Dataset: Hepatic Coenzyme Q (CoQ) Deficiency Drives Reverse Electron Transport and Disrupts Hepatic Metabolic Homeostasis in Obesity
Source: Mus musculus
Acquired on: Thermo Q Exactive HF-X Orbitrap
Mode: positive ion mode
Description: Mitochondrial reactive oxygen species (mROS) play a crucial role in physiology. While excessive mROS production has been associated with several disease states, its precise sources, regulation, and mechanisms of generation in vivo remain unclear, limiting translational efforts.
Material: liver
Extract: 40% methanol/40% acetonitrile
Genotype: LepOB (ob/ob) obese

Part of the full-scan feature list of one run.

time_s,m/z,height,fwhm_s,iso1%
435,608.160,9.8e4,9,38
435,192.888,8.0e4,51,-
435,194.886,7.1e4,52,-
435,268.011,6.6e4,12,-
435,255.075,3.9e4,38,-
435,513.143,3.8e4,7,-
435,544.093,3.6e4,6,-
435,112.040,3.2e4,10,-
435,124.037,2.8e4,7,-
435,161.985,2.7e4,9,-
435,683.160,2.4e4,7,-
435,378.040,2.4e4,5,-
435,522.111,2.3e4,5,-
437,176.128,1.5e5,7,-
437,262.129,1.3e5,10,-
437,187.012,7.4e4,144,-
437,611.168,5.8e4,9,51
437,129.066,5.2e4,15,-
437,203.139,4.4e4,9,-
437,147.011,3.7e4,18,-
437,90.526,3.3e4,27,-
437,169.018,3.0e4,10,-
437,295.098,2.6e4,40,-
437,516.152,2.5e4,7,-
437,156.138,1.9e4,22,-
437,85.042,1.9e4,11,-
437,85.053,1.8e4,13,-
437,196.145,1.5e4,49,-
437,232.170,1.4e4,57,-
438,133.960,1.8e5,48,-
438,443.117,6.6e4,10,-
438,147.978,6.5e4,75,-
438,220.895,6.1e4,33,-
438,186.036,5.1e4,12,-
438,375.056,3.9e4,17,-
438,430.162,3.9e4,15,-
438,130.104,3.4e4,11,-
438,147.141,3.1e4,13,-
438,745.167,2.4e4,9,-
438,501.199,2.4e4,9,-
